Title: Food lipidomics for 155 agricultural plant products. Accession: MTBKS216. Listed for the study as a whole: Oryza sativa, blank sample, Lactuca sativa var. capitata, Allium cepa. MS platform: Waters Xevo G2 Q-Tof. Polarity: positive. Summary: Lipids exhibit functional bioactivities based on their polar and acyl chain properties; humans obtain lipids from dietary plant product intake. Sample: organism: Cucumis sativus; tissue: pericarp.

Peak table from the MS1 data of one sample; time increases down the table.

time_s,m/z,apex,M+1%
219,838.593,1.3e3,-
219,719.548,1.2e3,-
225,713.503,1.2e3,-
225,822.593,8.3e2,-
227,1559.096,1.2e3,-
232,786.560,1.2e3,-
232,1495.034,1.0e3,-
232,781.687,7.0e2,-
232,1459.051,6.6e2,-
234,169.134,5.0e2,-
238,1475.051,6.0e2,-
241,1503.115,5.9e2,-
243,1525.111,8.9e2,-
245,1456.011,5.2e2,-
249,1524.124,1.4e3,-
249,712.495,8.3e2,-
249,1525.065,7.3e2,-
251,774.573,1.2e3,-
251,759.717,9.6e2,-
254,949.602,1.1e3,-
254,868.625,9.5e2,-
256,1458.061,1.2e3,96
256,828.614,5.9e2,-
258,688.488,1.2e3,-
260,1537.093,1.0e3,-
260,712.484,6.5e2,-
260,877.653,5.1e2,-
262,710.462,4.1e2,-
264,926.531,1.2e3,-
264,815.577,8.2e2,-
268,553.439,7.8e2,-
272,842.660,4.9e2,-
272,868.642,4.0e2,-
274,621.546,6.8e2,-
274,129.103,4.2e2,-
274,742.560,3.9e2,-
276,748.585,1.3e3,-
276,688.485,1.2e3,38
276,826.612,9.1e2,-
276,963.584,8.7e2,-
276,149.025,8.5e2,-
276,691.525,7.9e2,-
276,749.566,7.5e2,-
276,713.503,6.2e2,-
276,715.533,4.3e2,-
278,445.373,1.2e3,-
278,569.419,1.2e3,-
278,995.632,1.1e3,-
278,169.133,9.8e2,-
278,787.491,8.2e2,-
278,756.450,7.1e2,-
281,945.585,5.4e2,-
281,446.370,4.4e2,-
281,816.640,3.6e2,-
283,796.607,1.2e3,-
283,917.586,6.6e2,-
283,183.153,6.4e2,-
284,568.425,1.6e3,-
284,889.500,1.2e3,-
284,149.022,6.7e2,-
284,710.484,6.3e2,-
285,906.597,7.2e2,-
285,886.564,6.9e2,84
286,147.932,1.1e3,-
286,190.957,8.2e2,-
286,816.559,7.6e2,-
286,910.690,7.4e2,-
286,965.565,5.7e2,-
286,887.580,5.4e2,-
286,142.119,5.4e2,-
286,919.566,4.9e2,-
286,219.177,4.4e2,-
288,149.932,9.3e2,-
288,427.369,4.8e2,-
288,718.531,4.5e2,-
290,805.580,1.4e3,-
290,949.602,8.1e2,-
290,792.564,4.8e2,-
292,648.559,1.5e3,-
292,596.533,1.2e3,-
292,662.553,8.9e2,-
292,688.495,8.6e2,-
294,704.586,9.1e2,-
294,864.562,6.6e2,-
296,949.579,1.6e3,-
296,778.639,1.3e3,-
296,747.580,1.0e3,-
296,904.542,6.1e2,-
296,896.661,4.5e2,-
296,932.611,3.5e2,-
298,190.961,1.2e3,-
298,763.596,1.2e3,-
298,950.596,9.3e2,-
298,711.473,4.2e2,-
298,125.107,3.5e2,-
299,657.585,8.3e2,-
299,780.627,7.3e2,67
299,661.553,6.9e2,-
299,155.119,5.2e2,-
299,931.592,5.1e2,-
299,695.460,4.9e2,-
299,715.513,4.7e2,-
300,584.521,1.4e3,-
300,761.599,7.7e2,-
300,828.630,6.7e2,-
300,713.493,5.5e2,-
300,925.704,5.4e2,-
300,142.125,4.6e2,-
300,870.665,4.3e2,-
300,1015.752,1.3e3,-
300,171.152,5.7e2,-
300,792.556,5.0e2,-
301,770.586,7.5e2,38
301,827.629,6.2e2,-
301,114.089,4.2e2,-
302,857.633,5.8e2,-
302,585.428,5.0e2,-
302,852.648,1.1e3,-
302,947.580,7.0e2,-
302,111.093,4.5e2,-
304,469.403,5.1e2,-
304,199.171,4.3e2,-
306,710.477,1.1e3,-
306,170.130,9.4e2,-
306,691.512,4.6e2,-
306,129.105,3.9e2,-
308,666.588,1.1e3,-
308,598.438,8.8e2,-
308,125.108,4.1e2,-
308,427.376,4.0e2,-
310,856.604,1.4e3,-
310,781.568,1.2e3,-
310,554.447,1.1e3,-
310,713.504,5.8e2,-
310,572.454,4.9e2,-
310,924.559,4.4e2,-
310,919.573,4.2e2,-
311,712.486,1.3e3,-
311,147.932,1.2e3,-
313,689.501,6.0e2,-
314,1017.780,5.2e2,-
315,896.870,9.0e2,-
315,1463.990,6.8e2,-
315,895.149,6.4e2,-
318,895.730,6.9e2,-
319,975.736,1.2e3,-
319,974.744,1.1e3,-
319,974.703,8.6e2,-
319,1000.718,7.5e2,-
320,624.554,1.2e3,-
320,952.514,5.3e2,-
320,779.515,4.1e2,-
323,760.576,1.2e3,-
323,856.613,8.1e2,-
323,963.588,7.0e2,-
323,128.110,5.8e2,-
323,155.116,4.8e2,-
323,843.674,3.6e2,-
323,573.480,3.5e2,-
324,932.599,1.4e3,-
324,429.373,8.6e2,-
324,842.568,7.6e2,-
324,964.589,7.4e2,-
325,782.567,1.5e3,-
325,857.602,7.1e2,-
325,149.024,6.7e2,-
326,908.517,9.7e2,-
326,451.355,8.5e2,-
326,569.418,7.6e2,-
326,597.428,5.2e2,-
328,781.544,1.0e3,-
328,785.671,6.8e2,-
328,183.149,5.9e2,-
328,797.601,5.7e2,-
328,817.648,5.2e2,-
328,555.445,4.7e2,-
328,887.577,3.6e2,-
329,577.516,1.5e3,-
329,891.547,1.3e3,-
329,391.281,1.2e3,-
329,790.623,6.9e2,-
329,924.733,6.6e2,-
329,171.152,5.6e2,-
331,685.611,1.0e3,-
331,787.609,1.0e3,-
331,1068.780,1.0e3,-
331,1019.779,8.4e2,-
331,111.090,3.7e2,-
333,149.931,1.3e3,-
333,880.666,1.2e3,-
333,903.554,1.1e3,-
333,954.594,6.5e2,-
333,804.656,6.3e2,-
333,900.740,5.6e2,-
333,713.486,5.6e2,-
333,968.594,5.4e2,-
333,880.715,5.2e2,-
333,909.538,5.0e2,-
333,918.555,3.6e2,-
335,467.389,1.2e3,-
